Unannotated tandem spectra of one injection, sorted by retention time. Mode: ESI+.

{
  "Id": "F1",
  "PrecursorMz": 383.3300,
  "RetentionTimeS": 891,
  "mz": [123.111,137.041,157.100,163.073,225.149,239.211,247.215,253.110,295.109,323.160,325.197,337.241,347.190,365.288],
  "RelativeIntensity": [9.4,9.5,10.6,9.6,6.9,9.2,9.0,17.0,15.4,22.2,7.3,7.8,9.8,100.0]
}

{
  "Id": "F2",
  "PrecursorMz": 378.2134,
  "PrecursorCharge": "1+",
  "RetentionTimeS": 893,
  "mz": [97.123,99.115,111.060,113.151,115.074,123.040,141.107,157.083,159.110,248.134,318.192,343.205,360.311,361.151],
  "RelativeIntensity": [43.1,65.7,25.8,39.9,30.7,32.3,32.5,67.6,19.7,43.9,25.5,30.7,92.3,100.0]
}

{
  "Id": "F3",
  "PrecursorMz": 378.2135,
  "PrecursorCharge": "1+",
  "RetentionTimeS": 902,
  "mz": [97.113,99.120,101.090,113.130,115.081,123.137,141.135,157.111,248.193,290.234,318.149,359.382,360.291,361.285],
  "RelativeIntensity": [37.6,66.4,18.5,32.5,55.0,20.8,22.5,64.3,27.3,19.7,31.5,30.8,100.0,92.2]
}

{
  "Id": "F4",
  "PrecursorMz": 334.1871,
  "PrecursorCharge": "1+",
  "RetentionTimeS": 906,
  "mz": [97.039,113.086,123.138,149.167,157.177,167.189,169.152,171.093,215.149,257.238,274.177,299.178,316.273,317.186],
  "RelativeIntensity": [27.6,27.4,11.0,19.9,17.2,25.3,22.6,32.5,37.9,12.9,20.5,16.0,50.3,100.0]
}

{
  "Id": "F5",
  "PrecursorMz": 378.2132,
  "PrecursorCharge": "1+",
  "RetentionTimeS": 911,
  "mz": [97.057,99.003,101.127,111.110,113.055,115.105,123.101,141.118,156.995,248.114,318.209,343.197,360.271,361.251],
  "RelativeIntensity": [37.2,56.5,23.8,24.4,24.3,36.3,27.5,29.0,48.8,25.8,27.4,22.2,99.4,100.0]
}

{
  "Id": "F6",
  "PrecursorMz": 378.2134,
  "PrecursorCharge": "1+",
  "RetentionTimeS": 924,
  "mz": [97.059,99.078,101.050,111.141,113.043,123.160,141.141,157.121,248.156,318.217,343.209,360.304,361.189,369.316],
  "RelativeIntensity": [18.3,58.4,16.5,21.0,28.6,18.2,20.8,46.6,17.0,31.0,19.9,100.0,84.5,16.5]
}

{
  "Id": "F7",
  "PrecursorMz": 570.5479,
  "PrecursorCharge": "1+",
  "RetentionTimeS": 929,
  "mz": [123.164,135.088,149.091,225.184,271.313,272.267,272.953,311.247,328.322,371.199,496.478,552.624,553.419,570.553],
  "RelativeIntensity": [1.0,1.3,1.1,7.4,1.3,15.2,0.8,1.3,2.7,0.8,2.1,2.1,7.6,100.0]
}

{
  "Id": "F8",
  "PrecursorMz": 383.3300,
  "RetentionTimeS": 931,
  "mz": [123.134,137.134,157.163,163.120,239.197,247.288,253.138,295.245,309.204,323.210,325.220,337.277,347.273,365.285],
  "RelativeIntensity": [9.0,7.3,9.0,10.4,6.4,9.0,21.0,16.5,8.3,19.1,7.9,7.4,7.7,100.0]
}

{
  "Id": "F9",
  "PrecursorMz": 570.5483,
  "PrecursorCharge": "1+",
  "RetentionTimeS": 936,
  "mz": [121.115,135.153,137.144,153.119,207.262,225.214,254.299,271.309,272.275,311.322,328.347,496.520,552.505,553.447],
  "RelativeIntensity": [3.4,8.3,3.9,3.9,5.0,45.1,18.4,7.2,100.0,3.3,17.0,15.2,3.5,20.6]
}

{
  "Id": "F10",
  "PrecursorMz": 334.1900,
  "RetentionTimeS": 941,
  "mz": [97.108,101.141,109.097,115.131,123.071,157.069,167.148,169.161,171.060,215.191,274.287,299.202,316.228,317.156],
  "RelativeIntensity": [24.7,21.4,10.7,19.4,9.0,17.0,14.7,30.3,23.7,16.9,11.7,17.7,69.2,100.0]
}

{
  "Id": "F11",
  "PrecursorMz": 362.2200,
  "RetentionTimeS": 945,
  "mz": [97.102,99.097,113.128,115.139,123.111,141.120,157.161,243.138,302.101,318.350,326.341,327.263,344.266,345.148],
  "RelativeIntensity": [19.0,26.8,20.9,8.3,15.3,8.3,16.8,9.2,14.2,8.6,8.5,15.1,52.2,100.0]
}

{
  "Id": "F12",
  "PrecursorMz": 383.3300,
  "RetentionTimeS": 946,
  "mz": [123.065,157.121,163.192,247.248,253.145,281.181,295.236,309.121,323.156,325.157,327.086,337.258,347.314,365.270],
  "RelativeIntensity": [9.6,9.8,7.7,10.9,20.7,6.7,16.9,7.7,21.9,8.7,14.1,10.8,9.2,100.0]
}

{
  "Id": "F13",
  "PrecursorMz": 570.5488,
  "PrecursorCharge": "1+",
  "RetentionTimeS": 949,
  "mz": [121.097,135.102,137.118,149.181,151.156,225.235,254.292,271.303,272.323,328.364,496.560,513.426,514.301,553.343],
  "RelativeIntensity": [4.5,8.5,4.8,4.3,3.5,47.4,18.5,6.6,100.0,14.3,14.6,6.1,38.1,19.3]
}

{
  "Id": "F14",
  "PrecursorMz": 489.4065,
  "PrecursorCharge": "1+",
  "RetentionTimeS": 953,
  "mz": [317.219,328.312,335.224,377.187,401.161,429.462,431.350,445.396,447.432,454.398,471.358,472.406,480.920],
  "RelativeIntensity": [4.2,3.2,3.0,7.9,5.5,5.4,100.0,4.6,12.8,3.1,27.7,14.3,6.6]
}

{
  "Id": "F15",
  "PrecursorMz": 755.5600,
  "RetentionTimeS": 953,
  "mz": [184.074,185.078,570.549,638.454],
  "RelativeIntensity": [100.0,10.9,31.7,3.9]
}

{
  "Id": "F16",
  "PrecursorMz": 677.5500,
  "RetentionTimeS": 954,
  "mz": [184.074,185.078,186.078],
  "RelativeIntensity": [100.0,26.6,11.5]
}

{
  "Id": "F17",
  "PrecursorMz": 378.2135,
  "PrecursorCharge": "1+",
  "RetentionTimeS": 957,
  "mz": [97.126,99.062,113.100,115.029,123.107,141.123,157.069,248.155,318.186,343.261,349.428,359.317,360.252,361.148],
  "RelativeIntensity": [25.1,45.7,24.9,28.2,20.3,30.3,50.1,29.5,19.9,32.5,16.7,28.9,84.0,100.0]
}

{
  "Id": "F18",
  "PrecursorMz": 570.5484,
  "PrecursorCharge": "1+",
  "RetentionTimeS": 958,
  "mz": [121.097,123.118,135.133,149.144,207.196,225.240,254.290,272.338,328.349,496.580,514.560,553.531],
  "RelativeIntensity": [4.3,3.5,7.8,5.7,3.6,43.0,18.4,100.0,12.7,11.2,3.8,5.8]
}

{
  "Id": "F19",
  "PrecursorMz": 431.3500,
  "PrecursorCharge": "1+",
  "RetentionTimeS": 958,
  "mz": [163.105,164.164,165.111,166.090,167.061,191.116,205.104,206.096,207.098,221.120,402.368,403.399,412.449,413.371],
  "RelativeIntensity": [13.3,10.4,83.4,59.8,100.0,11.1,20.0,15.6,28.3,13.6,22.1,40.9,26.1,87.6]
}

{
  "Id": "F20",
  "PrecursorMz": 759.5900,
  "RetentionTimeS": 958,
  "mz": [149.046,167.056,184.074,195.101,251.024,270.317,281.052,283.265,299.065,342.005,359.035,700.469],
  "RelativeIntensity": [16.5,7.9,100.0,7.8,6.1,7.2,14.3,5.5,12.2,5.4,11.5,10.8]
}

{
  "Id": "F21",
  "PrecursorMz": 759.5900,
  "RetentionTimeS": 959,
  "mz": [281.176,282.086,429.281,503.202,504.237,618.833,629.524,671.516,699.526,700.555,701.554,729.457,741.447,742.517],
  "RelativeIntensity": [46.9,45.6,45.4,54.1,88.0,28.9,47.7,30.7,98.8,95.2,63.4,41.3,100.0,84.8]
}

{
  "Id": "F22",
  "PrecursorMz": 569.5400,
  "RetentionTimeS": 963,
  "mz": [121.114,123.114,135.073,137.138,149.132,163.173,207.196,225.218,272.331,328.323,496.580],
  "RelativeIntensity": [3.6,4.0,8.1,4.6,5.6,3.3,3.8,42.5,100.0,17.4,12.7]
}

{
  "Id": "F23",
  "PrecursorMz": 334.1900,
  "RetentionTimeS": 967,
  "mz": [97.118,99.137,101.056,109.083,113.122,115.140,157.050,169.131,171.142,215.165,274.258,299.013,316.260,317.195],
  "RelativeIntensity": [23.1,17.8,22.9,21.9,21.7,21.8,19.7,24.4,28.3,42.5,18.6,18.8,62.8,100.0]
}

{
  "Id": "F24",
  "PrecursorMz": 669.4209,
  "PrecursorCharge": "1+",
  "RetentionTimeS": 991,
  "mz": [283.244,309.251,311.389,312.345,351.197,367.190,439.224,531.421,539.310,581.298,609.352,611.340,651.332,652.432],
  "RelativeIntensity": [63.4,21.2,99.6,26.1,19.9,17.9,21.5,19.3,49.1,22.9,34.0,100.0,60.2,35.3]
}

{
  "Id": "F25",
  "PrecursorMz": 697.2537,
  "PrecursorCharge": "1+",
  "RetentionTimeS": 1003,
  "mz": [123.042,133.087,195.100,209.079,237.111,262.253,267.126,283.266,309.280,311.295,312.300,443.235,514.460,638.445],
  "RelativeIntensity": [9.4,7.0,5.1,4.9,4.3,6.3,3.7,4.4,4.6,100.0,18.6,7.9,10.9,3.5]
}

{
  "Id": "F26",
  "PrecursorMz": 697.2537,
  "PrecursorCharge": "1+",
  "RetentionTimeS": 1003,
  "mz": [309.290,311.301,393.248,511.269,516.465,567.229,609.438,637.491,638.465,639.393,667.391,678.553,679.521,680.462],
  "RelativeIntensity": [15.5,100.0,14.3,15.0,23.3,29.4,15.6,31.5,51.4,24.3,14.7,30.2,99.8,75.4]
}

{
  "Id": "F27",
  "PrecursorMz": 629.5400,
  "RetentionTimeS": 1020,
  "mz": [203.251,269.278,270.265,341.424,342.320,343.287],
  "RelativeIntensity": [4.1,6.4,6.4,85.3,100.0,13.7]
}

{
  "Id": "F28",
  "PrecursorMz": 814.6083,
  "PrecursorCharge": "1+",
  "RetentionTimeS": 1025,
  "mz": [146.982,184.074,609.489,631.471,755.466],
  "RelativeIntensity": [38.2,75.6,17.9,100.0,18.7]
}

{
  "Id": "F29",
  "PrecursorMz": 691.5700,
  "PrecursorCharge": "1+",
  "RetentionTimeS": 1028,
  "mz": [184.040,185.027,186.055,592.698,593.587,672.652,673.600],
  "RelativeIntensity": [100.0,27.4,8.8,5.7,8.8,4.8,11.1]
}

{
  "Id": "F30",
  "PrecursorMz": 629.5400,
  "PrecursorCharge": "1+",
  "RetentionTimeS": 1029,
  "mz": [203.196,269.253,270.242,341.346,342.323,343.321],
  "RelativeIntensity": [4.1,7.2,7.3,80.7,100.0,27.9]
}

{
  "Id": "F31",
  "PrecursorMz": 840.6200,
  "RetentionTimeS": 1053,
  "mz": [184.116,502.367,657.473,780.514,781.627,782.613,804.738,805.665,808.721,822.657,823.817],
  "RelativeIntensity": [3.3,10.8,9.9,12.4,30.2,100.0,4.8,4.8,5.2,6.2,3.8]
}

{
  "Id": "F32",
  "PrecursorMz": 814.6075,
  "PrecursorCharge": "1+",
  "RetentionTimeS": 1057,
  "mz": [104.107,104.870,125.000,184.074,319.198,443.255,502.331,503.335,504.346,524.313,526.327,528.216,599.497,814.612],
  "RelativeIntensity": [5.1,3.4,5.9,100.0,3.4,6.1,63.3,20.5,9.8,8.2,6.5,4.0,5.7,12.1]
}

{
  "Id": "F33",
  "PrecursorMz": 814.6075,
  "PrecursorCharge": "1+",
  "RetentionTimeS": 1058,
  "mz": [502.350,503.367,504.355,544.341,629.580,672.702,673.702,674.618,754.591,755.593,756.625,782.680,796.623,797.689],
  "RelativeIntensity": [17.8,4.8,4.1,11.5,3.4,5.2,34.5,9.0,6.2,7.0,100.0,5.3,4.2,3.8]
}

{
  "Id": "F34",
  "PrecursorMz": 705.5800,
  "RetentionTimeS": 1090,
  "mz": [184.047,185.053,186.021,686.578,687.728],
  "RelativeIntensity": [100.0,29.1,7.2,7.3,10.4]
}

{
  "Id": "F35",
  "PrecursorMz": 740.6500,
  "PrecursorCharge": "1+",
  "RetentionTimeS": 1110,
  "mz": [184.103,185.023,186.051,599.583,710.915,721.765,722.743],
  "RelativeIntensity": [100.0,22.8,6.4,4.3,5.9,3.9,13.8]
}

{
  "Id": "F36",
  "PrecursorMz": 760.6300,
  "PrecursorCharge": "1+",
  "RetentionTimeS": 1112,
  "mz": [146.983,184.074,185.078,186.079,577.566,578.570,701.559,760.635],
  "RelativeIntensity": [10.1,76.7,17.3,6.3,100.0,4.9,48.7,4.1]
}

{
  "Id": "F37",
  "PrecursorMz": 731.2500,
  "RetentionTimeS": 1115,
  "mz": [184.118,185.047,237.111,681.398,682.256,712.695],
  "RelativeIntensity": [100.0,14.6,3.0,4.6,34.1,15.6]
}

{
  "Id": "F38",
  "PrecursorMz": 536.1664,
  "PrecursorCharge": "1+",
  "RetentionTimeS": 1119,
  "mz": [147.066,149.046,167.056,221.086,223.065,225.044,239.096,281.052,299.063,326.967,341.020,344.978,359.030,415.039],
  "RelativeIntensity": [13.1,58.2,9.0,15.2,10.6,5.1,4.9,100.0,81.2,16.0,14.7,24.6,12.2,39.2]
}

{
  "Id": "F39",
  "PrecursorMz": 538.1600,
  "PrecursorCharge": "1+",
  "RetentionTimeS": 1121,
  "mz": [147.066,149.046,151.042,281.052,282.052,283.049,299.063,300.064,301.060,343.017,346.976,361.028,416.038,417.037],
  "RelativeIntensity": [18.7,87.5,25.1,88.1,42.6,100.0,72.0,31.4,77.2,20.4,26.5,18.9,18.8,96.7]
}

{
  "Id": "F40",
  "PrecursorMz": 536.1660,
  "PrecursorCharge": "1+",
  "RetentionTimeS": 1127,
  "mz": [147.066,149.045,167.056,221.085,223.064,225.044,239.095,281.052,299.063,326.967,341.019,344.978,359.030,415.038],
  "RelativeIntensity": [12.9,60.5,8.8,14.1,9.8,6.1,5.0,100.0,80.4,17.4,15.4,26.0,12.8,35.5]
}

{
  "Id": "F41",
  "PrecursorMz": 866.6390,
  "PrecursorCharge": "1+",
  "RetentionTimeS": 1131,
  "mz": [355.041,577.896,781.706,808.630,816.404,817.341,831.283],
  "RelativeIntensity": [5.3,3.1,4.1,100.0,3.4,14.3,5.1]
}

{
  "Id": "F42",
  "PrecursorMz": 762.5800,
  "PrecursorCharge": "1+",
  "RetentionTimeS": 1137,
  "mz": [125.000,184.074,185.078,186.078,187.082],
  "RelativeIntensity": [4.9,100.0,42.2,42.6,9.1]
}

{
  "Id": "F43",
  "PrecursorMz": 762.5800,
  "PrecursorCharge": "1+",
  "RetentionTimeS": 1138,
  "mz": [184.054,185.027,186.046,187.064],
  "RelativeIntensity": [100.0,53.2,50.7,11.1]
}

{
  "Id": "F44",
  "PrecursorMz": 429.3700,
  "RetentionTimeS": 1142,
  "mz": [149.130,163.154,165.099,175.105,177.116,191.125,201.168,205.151,219.156,233.155,303.245,373.309,401.368,411.380],
  "RelativeIntensity": [4.3,19.7,100.0,7.1,4.1,6.5,4.1,21.5,10.2,4.8,4.1,4.2,22.9,28.4]
}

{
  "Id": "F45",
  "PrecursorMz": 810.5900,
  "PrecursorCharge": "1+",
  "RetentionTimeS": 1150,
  "mz": [184.052,185.047,750.601],
  "RelativeIntensity": [100.0,18.5,12.0]
}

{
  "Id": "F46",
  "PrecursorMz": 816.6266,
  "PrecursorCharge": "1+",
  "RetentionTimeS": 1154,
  "mz": [184.040,502.379,503.432,504.396,505.400,506.394,526.438,527.428,550.347,674.875,675.631,757.579,758.720,798.833],
  "RelativeIntensity": [100.0,9.5,6.2,14.8,6.6,3.6,5.4,3.7,14.2,27.5,28.7,16.4,15.0,3.4]
}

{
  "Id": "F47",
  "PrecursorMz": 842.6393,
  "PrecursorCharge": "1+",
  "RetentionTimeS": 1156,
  "mz": [146.982,184.074,513.245,574.992,637.523,659.504,783.500],
  "RelativeIntensity": [36.3,59.1,4.6,3.1,17.5,100.0,11.6]
}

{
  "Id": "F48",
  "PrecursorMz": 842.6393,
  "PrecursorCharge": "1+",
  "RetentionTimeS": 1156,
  "mz": [659.583,783.605,784.699],
  "RelativeIntensity": [10.8,100.0,36.2]
}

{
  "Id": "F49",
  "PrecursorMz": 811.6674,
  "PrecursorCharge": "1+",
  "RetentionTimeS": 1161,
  "mz": [184.049,185.075,186.072,751.837,752.669,753.730],
  "RelativeIntensity": [100.0,26.3,11.2,4.8,3.2,76.1]
}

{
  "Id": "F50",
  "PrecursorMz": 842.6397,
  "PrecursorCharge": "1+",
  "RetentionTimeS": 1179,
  "mz": [184.134,550.439,701.212,782.740,783.629,784.667,810.921,824.475],
  "RelativeIntensity": [17.8,3.8,3.5,12.9,82.2,100.0,6.6,3.4]
}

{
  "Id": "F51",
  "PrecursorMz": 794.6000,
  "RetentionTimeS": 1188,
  "mz": [184.036,185.038,527.354,611.537,735.551],
  "RelativeIntensity": [100.0,14.5,6.5,3.0,18.8]
}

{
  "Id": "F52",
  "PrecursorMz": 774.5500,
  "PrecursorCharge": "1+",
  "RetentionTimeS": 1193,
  "mz": [184.050,185.051,186.082,385.279,390.292,649.636,650.630,756.608],
  "RelativeIntensity": [100.0,18.1,3.6,13.4,49.0,6.5,6.4,9.9]
}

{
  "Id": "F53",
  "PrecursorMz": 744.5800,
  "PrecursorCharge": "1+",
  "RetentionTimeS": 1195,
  "mz": [184.059,185.018,502.323,503.347],
  "RelativeIntensity": [100.0,17.0,3.3,6.4]
}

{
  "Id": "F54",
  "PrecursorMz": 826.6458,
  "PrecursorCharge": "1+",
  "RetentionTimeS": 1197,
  "mz": [112.088,139.825,146.982,184.074,191.818,240.132,251.148,280.270,315.102,374.326,558.170,569.898,782.491,782.549],
  "RelativeIntensity": [4.8,5.3,8.9,100.0,5.8,6.1,6.3,7.3,6.0,5.6,5.5,7.3,5.7,5.6]
}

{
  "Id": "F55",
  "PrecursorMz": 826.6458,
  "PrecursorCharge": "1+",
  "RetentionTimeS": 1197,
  "mz": [184.135,464.319,643.344,764.725,766.011,766.763,767.615,768.695,791.647,794.752,796.801,806.733,808.749,809.734],
  "RelativeIntensity": [11.8,28.2,5.9,4.8,5.8,10.8,100.0,47.7,6.6,13.1,5.8,8.7,7.7,5.6]
}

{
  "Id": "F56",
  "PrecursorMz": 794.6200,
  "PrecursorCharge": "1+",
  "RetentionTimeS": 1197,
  "mz": [184.079,611.563,734.933,735.596,736.508],
  "RelativeIntensity": [87.1,17.5,10.5,100.0,10.3]
}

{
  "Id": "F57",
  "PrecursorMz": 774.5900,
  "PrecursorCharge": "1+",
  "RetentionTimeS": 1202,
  "mz": [184.020,185.053,186.046,385.273,390.268,649.609,650.629,730.558],
  "RelativeIntensity": [100.0,19.5,3.4,4.1,9.2,17.8,19.0,6.1]
}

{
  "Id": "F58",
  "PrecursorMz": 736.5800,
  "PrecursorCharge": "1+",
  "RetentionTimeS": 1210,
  "mz": [125.000,184.074,185.078,186.078],
  "RelativeIntensity": [3.5,100.0,24.3,10.0]
}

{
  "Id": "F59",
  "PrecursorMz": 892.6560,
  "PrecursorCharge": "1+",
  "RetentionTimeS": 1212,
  "mz": [112.881,152.100,184.074,185.078,357.025,432.282,438.420,447.510,575.628,805.826],
  "RelativeIntensity": [4.9,6.8,100.0,11.5,7.4,8.2,6.5,5.8,6.4,6.2]
}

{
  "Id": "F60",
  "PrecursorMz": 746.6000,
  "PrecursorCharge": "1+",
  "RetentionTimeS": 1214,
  "mz": [184.081,185.045,186.013,386.299,481.247,605.525,623.497,703.506,746.603],
  "RelativeIntensity": [100.0,25.1,8.1,5.5,3.2,10.9,7.0,81.4,11.3]
}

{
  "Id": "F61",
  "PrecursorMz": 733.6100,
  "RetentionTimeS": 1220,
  "mz": [184.074,185.078,186.078],
  "RelativeIntensity": [100.0,24.7,10.6]
}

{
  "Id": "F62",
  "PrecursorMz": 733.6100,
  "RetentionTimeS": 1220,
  "mz": [184.070,185.070,186.071,715.692],
  "RelativeIntensity": [100.0,29.7,11.7,17.9]
}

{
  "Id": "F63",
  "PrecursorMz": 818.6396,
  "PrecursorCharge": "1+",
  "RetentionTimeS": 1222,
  "mz": [184.111,759.609,760.697],
  "RelativeIntensity": [13.0,22.9,100.0]
}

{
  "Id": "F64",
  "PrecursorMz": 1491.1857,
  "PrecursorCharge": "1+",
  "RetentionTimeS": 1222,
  "mz": [731.651,745.689,760.615,774.643,943.672],
  "RelativeIntensity": [49.7,3.3,67.7,8.5,100.0]
}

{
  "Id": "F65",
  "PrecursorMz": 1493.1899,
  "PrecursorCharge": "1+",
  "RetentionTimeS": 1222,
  "mz": [731.680,732.693,733.727,746.766,760.687,761.672,762.678,774.760,775.702,943.759,944.774,945.767],
  "RelativeIntensity": [30.2,54.3,23.1,3.1,41.3,55.1,35.5,4.7,5.7,37.8,100.0,53.0]
}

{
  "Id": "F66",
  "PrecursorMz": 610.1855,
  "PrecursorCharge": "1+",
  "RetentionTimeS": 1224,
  "mz": [147.066,149.046,221.085,239.096,267.000,281.052,285.011,299.063,326.967,344.978,355.072,400.987,415.039,418.997],
  "RelativeIntensity": [3.8,18.1,34.4,12.2,11.7,21.6,30.7,17.6,3.3,5.2,100.0,17.3,10.1,6.1]
}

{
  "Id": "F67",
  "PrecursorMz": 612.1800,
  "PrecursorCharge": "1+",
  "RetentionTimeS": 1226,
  "mz": [149.045,221.085,223.082,239.096,281.052,283.049,285.011,287.008,299.063,355.071,356.072,357.069,402.984,417.037],
  "RelativeIntensity": [23.3,39.8,13.5,14.6,16.9,13.3,22.9,14.6,14.6,73.7,54.8,100.0,18.5,14.3]
}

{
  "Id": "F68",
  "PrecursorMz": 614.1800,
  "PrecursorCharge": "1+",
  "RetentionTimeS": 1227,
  "mz": [149.045,221.085,222.086,223.082,283.049,287.008,301.060,355.072,356.072,357.069,358.069,359.067,402.984,404.982],
  "RelativeIntensity": [17.9,22.4,13.0,22.8,16.4,24.5,16.9,19.2,31.3,100.0,48.8,56.0,13.7,11.1]
}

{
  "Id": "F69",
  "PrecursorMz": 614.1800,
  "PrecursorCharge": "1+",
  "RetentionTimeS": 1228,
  "mz": [223.150,283.167,355.116,356.132,357.105,358.087,359.108,373.013,375.133,581.271,597.238],
  "RelativeIntensity": [3.7,5.7,20.2,27.3,100.0,42.7,59.2,6.8,4.2,9.9,9.8]
}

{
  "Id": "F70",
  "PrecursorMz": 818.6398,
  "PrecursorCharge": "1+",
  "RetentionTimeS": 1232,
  "mz": [184.035,504.272,552.332,676.244,677.120,758.891,759.602,760.613,801.646],
  "RelativeIntensity": [33.2,6.9,3.5,9.2,18.4,4.0,25.3,100.0,3.8]
}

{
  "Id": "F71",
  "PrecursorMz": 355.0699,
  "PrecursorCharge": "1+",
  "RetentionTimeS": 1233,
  "mz": [199.173,255.115,266.989,268.968,284.988,295.104,337.276,339.027],
  "RelativeIntensity": [5.7,6.9,100.0,11.3,29.2,3.4,6.0,9.4]
}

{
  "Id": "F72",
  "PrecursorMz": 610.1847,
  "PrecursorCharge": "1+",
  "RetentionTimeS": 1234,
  "mz": [147.066,149.045,221.085,239.096,267.000,281.052,285.011,299.063,344.978,355.071,400.986,415.038,418.997],
  "RelativeIntensity": [3.1,15.5,28.6,10.1,8.3,18.9,22.5,14.9,3.7,100.0,15.0,10.0,4.9]
}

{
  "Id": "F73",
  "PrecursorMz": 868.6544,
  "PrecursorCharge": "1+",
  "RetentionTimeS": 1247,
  "mz": [502.389,504.331,506.372,808.564,809.661,810.657],
  "RelativeIntensity": [11.1,4.2,4.7,16.3,26.5,100.0]
}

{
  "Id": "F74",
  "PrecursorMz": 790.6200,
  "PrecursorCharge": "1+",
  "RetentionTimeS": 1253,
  "mz": [125.000,184.074,185.078,186.078,187.082],
  "RelativeIntensity": [3.1,100.0,44.3,42.5,8.4]
}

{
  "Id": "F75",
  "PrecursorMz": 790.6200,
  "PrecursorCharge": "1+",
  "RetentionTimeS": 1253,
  "mz": [184.097,185.088,186.067,187.052],
  "RelativeIntensity": [100.0,46.2,38.2,6.9]
}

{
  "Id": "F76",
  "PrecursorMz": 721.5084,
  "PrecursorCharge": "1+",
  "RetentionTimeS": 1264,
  "mz": [111.983,184.074,185.077,200.032,205.066,232.845,280.300,379.034,420.367,448.730,487.035,554.877,656.580],
  "RelativeIntensity": [4.6,100.0,15.7,4.5,3.6,5.2,10.5,4.2,4.2,4.9,4.3,5.4,5.2]
}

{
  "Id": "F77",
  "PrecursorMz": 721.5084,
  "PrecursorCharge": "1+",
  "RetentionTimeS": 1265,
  "mz": [184.177,185.140,186.202,365.346,380.788,388.652,393.327,450.405,464.520,575.712,596.777,597.684,694.835,703.702],
  "RelativeIntensity": [100.0,18.1,9.6,5.3,5.5,5.9,6.5,5.3,5.6,10.2,14.0,20.2,17.8,14.5]
}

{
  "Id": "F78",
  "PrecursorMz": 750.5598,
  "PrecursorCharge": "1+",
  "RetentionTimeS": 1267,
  "mz": [125.000,146.982,184.074,185.078,186.079,387.292,604.540,626.524],
  "RelativeIntensity": [4.3,15.2,100.0,24.4,8.3,3.2,4.3,5.1]
}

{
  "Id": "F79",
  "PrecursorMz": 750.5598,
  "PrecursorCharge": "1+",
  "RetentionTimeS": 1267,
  "mz": [184.080,185.056,364.401,387.346,390.278,392.363,603.711,609.624,625.608,626.588,663.630,706.555,707.655,732.664],
  "RelativeIntensity": [92.1,18.7,16.6,5.9,12.4,12.6,4.5,6.1,100.0,73.3,12.2,5.3,8.8,7.0]
}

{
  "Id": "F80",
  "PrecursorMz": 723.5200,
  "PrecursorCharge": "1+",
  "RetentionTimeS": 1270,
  "mz": [184.088,185.101,186.062,521.412,598.454,599.531,608.533,625.596,663.481,664.541,665.506,705.629,706.542,714.014],
  "RelativeIntensity": [19.0,8.6,8.2,8.2,25.4,59.2,7.5,32.3,39.3,100.0,10.0,35.7,26.9,11.6]
}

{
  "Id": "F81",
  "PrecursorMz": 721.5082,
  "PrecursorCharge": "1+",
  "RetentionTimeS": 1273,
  "mz": [184.074,185.078,186.079],
  "RelativeIntensity": [100.0,27.2,15.2]
}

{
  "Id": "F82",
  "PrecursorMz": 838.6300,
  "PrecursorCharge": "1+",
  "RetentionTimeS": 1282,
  "mz": [184.082,185.048,186.093,654.719,777.706,778.688,779.734],
  "RelativeIntensity": [100.0,15.4,5.1,3.6,4.8,21.0,12.2]
}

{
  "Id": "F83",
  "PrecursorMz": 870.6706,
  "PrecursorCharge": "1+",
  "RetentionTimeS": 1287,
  "mz": [104.107,146.982,184.074,234.876,308.006,308.258,490.365,514.311,532.203,578.421,611.352,658.587,799.334,845.042],
  "RelativeIntensity": [4.4,4.9,100.0,4.1,16.4,4.0,8.7,5.1,3.9,3.9,4.1,4.9,4.7,4.7]
}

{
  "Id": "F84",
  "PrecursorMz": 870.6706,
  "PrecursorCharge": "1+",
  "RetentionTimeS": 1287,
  "mz": [184.193,490.402,528.503,687.678,810.702,811.694,812.749,834.777,852.885],
  "RelativeIntensity": [3.7,12.4,3.2,3.3,3.2,24.0,100.0,3.4,4.0]
}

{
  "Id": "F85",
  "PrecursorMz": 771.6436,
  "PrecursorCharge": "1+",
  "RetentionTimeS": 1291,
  "mz": [184.041,711.559,712.537,753.651],
  "RelativeIntensity": [100.0,17.5,4.7,13.2]
}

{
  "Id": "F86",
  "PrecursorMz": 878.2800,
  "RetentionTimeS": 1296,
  "mz": [237.096,607.203,828.630,829.330],
  "RelativeIntensity": [18.5,4.8,19.1,100.0]
}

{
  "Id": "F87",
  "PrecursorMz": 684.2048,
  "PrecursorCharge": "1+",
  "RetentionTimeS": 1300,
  "mz": [149.045,221.085,225.044,239.096,267.000,281.052,285.011,299.063,341.019,355.072,359.030,400.986,429.090,475.005],
  "RelativeIntensity": [31.4,47.5,30.8,15.6,7.9,18.9,20.8,16.1,100.0,73.3,89.9,17.7,45.4,8.4]
}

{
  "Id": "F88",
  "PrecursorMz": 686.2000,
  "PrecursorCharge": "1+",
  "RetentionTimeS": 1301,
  "mz": [149.045,221.085,225.044,285.010,341.019,342.019,343.017,355.071,356.072,357.069,359.030,360.030,361.027,431.089],
  "RelativeIntensity": [56.2,69.3,49.3,29.2,100.0,59.7,93.6,68.8,41.9,64.6,78.3,51.4,80.3,50.4]
}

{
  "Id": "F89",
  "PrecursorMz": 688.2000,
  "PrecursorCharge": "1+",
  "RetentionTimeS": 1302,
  "mz": [149.045,221.085,223.082,341.019,342.019,343.017,344.017,345.015,357.069,360.030,361.028,362.027,363.025,431.089],
  "RelativeIntensity": [44.8,45.5,40.6,37.2,40.1,100.0,38.3,38.4,70.7,34.2,93.6,38.2,36.3,40.4]
}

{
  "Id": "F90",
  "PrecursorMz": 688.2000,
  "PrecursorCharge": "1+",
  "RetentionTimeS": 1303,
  "mz": [343.070,344.084,345.055,355.173,356.121,357.131,358.102,359.084,429.146,430.185,431.122,432.124,433.114,655.108],
  "RelativeIntensity": [12.4,4.4,5.0,7.0,7.0,18.7,10.0,10.2,13.8,25.8,100.0,56.4,81.8,3.9]
}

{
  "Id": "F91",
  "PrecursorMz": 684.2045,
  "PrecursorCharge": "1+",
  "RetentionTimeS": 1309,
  "mz": [149.045,207.033,221.085,225.044,239.096,267.000,281.052,285.011,299.063,341.019,355.071,359.030,400.986,429.090],
  "RelativeIntensity": [29.4,8.7,50.4,31.9,17.2,8.6,19.2,20.6,14.3,100.0,72.2,92.0,17.1,44.1]
}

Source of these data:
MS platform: LTQ Velos ETD
Study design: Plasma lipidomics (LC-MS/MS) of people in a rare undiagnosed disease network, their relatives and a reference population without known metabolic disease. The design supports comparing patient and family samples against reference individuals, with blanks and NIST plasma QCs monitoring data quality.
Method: LC-MS/MS lipidomics positive mode
Run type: pooled QC
Data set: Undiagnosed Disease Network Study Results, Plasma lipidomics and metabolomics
